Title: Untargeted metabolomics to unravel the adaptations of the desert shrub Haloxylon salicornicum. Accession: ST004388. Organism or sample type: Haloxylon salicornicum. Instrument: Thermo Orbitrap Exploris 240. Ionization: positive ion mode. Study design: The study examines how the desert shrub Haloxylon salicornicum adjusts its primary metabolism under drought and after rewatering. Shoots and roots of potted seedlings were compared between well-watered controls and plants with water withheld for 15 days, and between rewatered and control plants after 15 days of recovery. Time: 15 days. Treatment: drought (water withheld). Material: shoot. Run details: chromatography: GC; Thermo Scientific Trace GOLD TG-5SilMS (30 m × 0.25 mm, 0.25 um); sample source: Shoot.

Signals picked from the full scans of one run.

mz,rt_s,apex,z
148.065,498,3.7e7,-
131.034,498,3.6e7,-
129.073,498,3.4e7,-
107.052,498,3.4e7,-
163.061,498,2.9e7,-
101.042,498,2.4e7,-
152.024,498,2.2e7,-
118.998,498,1.9e7,-
58.023,498,1.8e7,-
131.052,498,1.7e7,-
153.021,498,1.6e7,-
189.076,498,1.6e7,-
169.052,498,9.9e6,-
135.029,498,2.1e7,-
168.055,498,1.4e7,1
119.052,498,9.6e6,-
59.031,498,6.6e7,-
117.073,510,1.9e7,1
151.024,510,9.9e6,-
147.066,510,9.9e6,-
59.031,512,1.9e7,-
61.011,512,1.4e7,-
75.044,512,1.9e7,-
45.016,512,4.2e7,1
100.058,512,3.5e7,-
74.046,512,3.1e7,-
59.031,512,2.7e7,-
232.155,512,2.6e7,1
69.070,512,2.0e7,1
128.089,512,1.1e7,-
143.089,512,9.4e6,1
218.103,512,7.4e7,1
147.066,512,4.5e7,-
91.057,512,3.4e7,-
102.073,512,2.5e7,1
61.011,512,2.1e7,-
151.042,512,1.2e7,-
43.000,512,9.7e6,-
151.024,512,1.9e7,-
167.056,512,1.5e7,-
150.045,512,1.2e7,1
117.073,512,2.4e7,-
117.037,513,1.1e7,-
130.068,513,1.3e7,-
78.034,514,1.3e7,-
61.011,514,2.2e7,-
180.048,514,1.6e7,1
72.039,514,1.6e7,-
78.034,514,1.4e7,1
136.058,514,1.2e7,1
59.031,514,3.6e7,-
72.039,514,3.4e7,-
77.005,514,1.2e7,-
68.050,515,1.0e7,-
72.039,515,5.4e7,-
100.058,515,2.2e7,-
72.039,515,6.0e7,-
150.044,515,4.0e7,-
151.024,515,1.9e7,-
70.065,515,1.7e7,-
218.120,515,1.0e7,-
59.031,515,7.1e7,-
74.050,515,6.8e7,-
151.042,515,3.1e7,-
217.125,515,2.3e7,-
77.005,515,2.2e7,-
148.065,515,1.0e7,-
68.050,515,1.7e7,-
167.056,516,4.0e7,-
58.023,516,1.8e7,-
113.066,516,9.9e6,-
75.044,516,6.6e7,-
43.000,516,4.7e7,-
46.995,516,4.1e7,-
77.005,516,2.3e7,-
44.979,516,2.1e7,-
131.034,516,1.8e7,-
117.019,516,1.1e7,-
127.081,516,1.0e7,-
72.039,516,6.1e7,-
170.063,516,2.8e7,-
140.089,516,1.9e7,-
55.000,516,1.1e7,-
133.050,516,1.1e7,-
57.070,517,3.3e7,-
57.070,517,3.5e7,1
102.073,518,1.7e7,-
61.011,519,1.7e7,-
45.016,519,3.3e7,1
59.031,519,1.1e7,1
151.042,519,3.3e7,1
61.011,519,2.0e7,-
74.046,519,1.6e7,-
91.057,519,1.2e7,1
150.044,519,4.6e7,1
45.016,519,3.5e7,-
133.014,519,1.2e7,-
77.005,519,1.0e7,-
167.056,519,4.4e7,-
151.024,519,2.6e7,-
